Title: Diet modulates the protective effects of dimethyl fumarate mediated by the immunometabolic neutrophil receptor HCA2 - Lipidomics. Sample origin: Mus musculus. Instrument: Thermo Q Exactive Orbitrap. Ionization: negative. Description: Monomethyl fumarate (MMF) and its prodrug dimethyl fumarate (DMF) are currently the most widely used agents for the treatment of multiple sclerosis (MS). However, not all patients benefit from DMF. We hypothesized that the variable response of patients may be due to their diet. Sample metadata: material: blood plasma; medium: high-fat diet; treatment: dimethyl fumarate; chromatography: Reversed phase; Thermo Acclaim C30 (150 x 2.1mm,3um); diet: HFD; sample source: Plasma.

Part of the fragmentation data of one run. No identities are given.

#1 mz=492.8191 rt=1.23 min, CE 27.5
313.3568 43
132.1425 34
96.1276 39
96.0656 42
94.9264 42
94.1010 42
92.9290 57
91.9747 100
78.9761 35
65.0084 32

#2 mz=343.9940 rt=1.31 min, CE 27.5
343.9951 48
310.2585 20
305.7337 19
300.9628 18
300.0044 100
256.0161 50
232.0294 59
166.0192 20
164.0729 31
158.9623 21
154.0524 43
123.9479 17
122.0256 19
91.9750 25

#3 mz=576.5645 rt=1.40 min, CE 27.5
518.2891 12
516.2864 100
435.9156 3
405.1243 2
374.1367 2
357.0637 2
267.2362 2
266.8023 3
92.9288 3
91.9774 4
56.0769 2

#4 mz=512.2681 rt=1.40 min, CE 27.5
512.2687 100
91.9753 1
56.9211 5
56.9180 1

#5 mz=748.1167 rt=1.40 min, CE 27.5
574.2408 12
572.2412 35
516.2850 8
514.2835 100
475.0585 5
442.9472 6
404.1492 6
375.4122 4
332.8624 5
259.0709 5
210.8427 8
152.8845 7
150.8875 7
125.8825 4
94.9261 25
92.9288 39
91.9776 13
91.9720 10
62.9381 4

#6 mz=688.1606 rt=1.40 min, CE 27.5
667.0055 4
602.7313 4
572.2427 62
514.2839 100
512.2687 4
367.2146 4
365.4464 4
206.1183 4
150.8882 9
104.0077 4
92.9288 39
91.9752 15

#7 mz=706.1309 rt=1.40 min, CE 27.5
574.2374 14
572.2428 22
516.2825 8
514.2846 100
439.1666 7
307.0395 5
299.2809 7
261.3156 6
150.1582 7
143.9346 5
94.9259 11
92.9288 13
91.9770 19
63.9535 5
63.0504 6

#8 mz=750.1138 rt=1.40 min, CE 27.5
574.2410 31
572.2404 23
527.9119 13
516.2864 15
514.2828 100
512.2721 15
152.8848 13
94.9259 49
92.9291 15
91.9760 46
71.0528 9
60.0470 8

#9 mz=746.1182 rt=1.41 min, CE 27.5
691.4251 7
572.2405 37
514.2847 100
434.9174 7
394.6799 7
225.0229 7
208.8460 9
150.8878 14
113.0392 6
111.0972 6
107.8817 7
92.9288 39
91.9752 21
86.8622 7
81.0584 5
79.0165 5

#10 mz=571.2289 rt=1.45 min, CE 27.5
513.2726 100
494.2263 9
372.8909 10
333.8468 9
101.1406 8
91.9759 17

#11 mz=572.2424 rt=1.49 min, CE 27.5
572.2429 25
514.2844 100

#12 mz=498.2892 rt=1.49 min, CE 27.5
498.2897 100
91.9763 1
55.3678 5

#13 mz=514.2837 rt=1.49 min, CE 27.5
514.2842 100
91.9781 1
91.9727 1

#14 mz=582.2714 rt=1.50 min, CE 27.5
514.2844 100

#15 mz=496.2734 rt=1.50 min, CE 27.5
496.2740 100
271.2282 2
91.9730 1
55.1438 5

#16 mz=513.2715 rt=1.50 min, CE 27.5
513.2720 100
218.2310 1
201.8779 1
91.9773 2
63.8830 1
57.0326 5

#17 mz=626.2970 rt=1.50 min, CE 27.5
626.2975 2
514.2847 100
498.2946 2
91.9747 5

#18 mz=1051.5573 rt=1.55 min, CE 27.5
514.2842 100
508.2866 5
498.2872 19
275.9082 5
187.8597 7
181.9918 5
163.9811 5
124.0893 5
91.9781 19
91.9717 13
75.0919 5

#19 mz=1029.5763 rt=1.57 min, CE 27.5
885.5307 5
514.2839 100
391.0841 4
337.2687 6
264.9936 6
247.9984 4
118.8923 5
102.9281 4

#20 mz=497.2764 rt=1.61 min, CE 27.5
497.2779 100
276.7306 3
272.2318 5
172.9924 10
171.9847 26
91.9750 7
74.9308 2
71.9024 2
52.9505 2

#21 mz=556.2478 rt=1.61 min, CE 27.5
556.2498 17
498.2895 100
496.3052 9
495.3868 4
491.6748 5
271.2289 28
231.1846 4
185.0247 4
121.1223 3
91.9784 8
91.9728 6
80.9378 4
73.9829 3
54.0091 3

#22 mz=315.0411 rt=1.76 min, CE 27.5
315.0417 100
289.0628 5
271.0527 10
227.0621 2
199.0309 2
140.9580 1
135.0312 1
91.9744 2
86.1178 1

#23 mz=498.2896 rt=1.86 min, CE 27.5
498.2900 100
232.5647 4
191.7500 3
180.3834 4
168.7846 4
129.2658 4
86.1065 3
84.3938 4
75.8746 3
67.2846 3
65.6836 3
59.7284 3
55.3677 4
55.1115 3

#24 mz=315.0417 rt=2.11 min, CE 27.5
315.0417 100
289.0626 4
271.0513 11
218.7690 1
199.0330 1
142.1706 1
91.9760 2
72.8956 1

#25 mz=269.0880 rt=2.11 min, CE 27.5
113.9473 3
91.9755 4
89.0251 100

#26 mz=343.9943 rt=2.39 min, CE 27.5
343.9959 79
300.0051 100
274.0251 10
256.0153 49
254.0101 13
245.9950 10
227.9849 16
212.0257 6
168.0098 6
158.9631 12
123.9474 6
117.0277 6
110.8868 5
104.9293 7
103.9215 23
91.9783 10
91.9724 12
87.9258 5

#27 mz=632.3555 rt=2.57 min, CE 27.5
528.3091 4
303.2329 14
224.0697 2
91.9743 3
89.0252 100

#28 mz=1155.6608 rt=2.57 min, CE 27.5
909.4472 28
883.2880 30
875.4024 31
552.3087 69
528.3097 62
510.1843 30
327.2326 55
303.2333 100
224.0691 31
218.1657 27
214.9237 23
162.1911 25
91.9785 76
91.9722 55

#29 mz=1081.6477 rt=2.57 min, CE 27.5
1071.1550 17
934.9648 15
528.3062 70
478.2943 79
303.2331 100
253.2182 89
224.0697 21
205.2342 13
134.0943 13
91.9779 18
89.8876 12

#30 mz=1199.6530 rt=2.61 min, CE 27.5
1171.0588 23
1135.9109 20
689.0712 17
539.6805 18
358.6526 20
296.1532 15
290.2286 19
239.2993 16
112.9871 49
91.9756 100

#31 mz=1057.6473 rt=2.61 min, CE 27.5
504.3138 88
478.2943 50
453.1383 19
328.2516 19
279.2329 80
253.2176 66
224.0696 23
91.9742 100

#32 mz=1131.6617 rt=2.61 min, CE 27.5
552.3108 3
528.3098 76
504.3083 3
327.2333 2
303.2330 100
279.2338 4
259.2431 6
242.0808 4
224.0695 12
91.9742 3

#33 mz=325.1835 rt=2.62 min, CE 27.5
325.1844 100
183.0117 2

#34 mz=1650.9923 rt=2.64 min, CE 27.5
1550.6798 13
1401.5762 10
573.1592 10
528.3084 100
504.3106 66
463.5370 8
303.2329 79
284.6714 7
279.2330 47
224.0699 8
150.4167 5
145.7678 5
123.7990 5

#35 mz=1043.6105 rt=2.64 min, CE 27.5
616.4918 13
551.7795 11
530.9714 11
500.2800 37
327.2338 17
303.2330 100
196.0379 19
135.0669 10
124.1262 10
94.1291 11
92.9879 10
91.9741 53
77.8798 9

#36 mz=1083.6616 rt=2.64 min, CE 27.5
504.3101 91
279.2330 100
242.0804 2
224.0700 8

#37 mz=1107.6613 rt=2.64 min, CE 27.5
528.3932 2
528.3096 79
504.3097 82
303.2330 99
279.2330 100
259.2428 5
242.0810 6
224.0700 19
168.0438 2
91.9751 3

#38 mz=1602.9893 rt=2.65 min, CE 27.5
504.3104 100
279.2330 78
224.0708 7

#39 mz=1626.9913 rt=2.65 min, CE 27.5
1148.5254 3
623.6112 2
528.3098 46
522.0612 2
511.2451 3
504.3099 100
437.4283 3
365.2863 2
307.1212 2
303.2328 41
279.2334 80
266.9001 2
264.7771 2
242.0797 3
224.0701 12
152.9965 2

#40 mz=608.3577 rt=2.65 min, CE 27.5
504.3101 4
279.2329 18
89.0251 100

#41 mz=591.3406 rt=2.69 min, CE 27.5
531.3218 34
306.2510 98
305.2446 66
304.2368 78
304.2069 15
303.2340 20
224.7831 15
200.0276 18
91.9745 100

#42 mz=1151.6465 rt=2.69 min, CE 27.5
504.3100 16
442.3665 4
279.2328 20
213.9281 4
112.9871 100
91.9765 22
89.0251 9

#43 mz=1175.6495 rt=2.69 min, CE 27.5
661.7105 17
426.2745 16
399.8575 19
262.7781 17
159.0285 18
147.0702 16
134.1561 14
112.9871 100
112.0827 15
91.9757 94
86.0620 14

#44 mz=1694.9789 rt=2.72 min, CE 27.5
1485.4304 100
1044.7654 95
700.2195 93
455.7910 84
315.3091 79
292.0263 72
228.7478 70
189.3557 61
180.2798 60
149.0350 50
124.4311 43
122.6540 49

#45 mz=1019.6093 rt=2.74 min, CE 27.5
737.6373 10
652.9559 9
500.3467 9
500.2812 45
476.2773 12
303.2331 100
279.2330 43
273.0309 7
259.2408 7
213.9045 8
196.0401 12
165.9178 6
153.1581 7
145.8748 7
91.9789 38
91.9721 44
85.0873 6

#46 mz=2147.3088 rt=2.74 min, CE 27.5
1388.8093 34
990.1154 35
619.4940 30
504.3107 100
425.2249 29
371.6477 27
362.1685 24
350.4658 27
292.2528 24
291.6769 28
279.2328 95
203.8014 27
187.3161 22
155.7140 17

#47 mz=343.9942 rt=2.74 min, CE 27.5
343.9975 52
300.0052 100
271.9763 10
256.0163 60
227.9844 18
213.2322 11
158.9637 16
103.9217 30
91.9749 18
73.9788 8

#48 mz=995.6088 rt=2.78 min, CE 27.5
928.3173 5
841.6519 4
774.9370 4
619.0815 5
476.2789 30
279.2331 100
207.0515 4
196.0382 11
91.9748 22
71.9550 3

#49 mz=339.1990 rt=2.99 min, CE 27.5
339.2000 100
183.0113 2
91.9770 1

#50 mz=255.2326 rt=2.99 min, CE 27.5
255.2334 100
91.9760 3

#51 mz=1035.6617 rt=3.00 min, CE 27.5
480.3097 49
255.2608 2
255.2333 100
255.2058 3
242.0811 3
224.0698 2
91.9777 6
91.9715 3
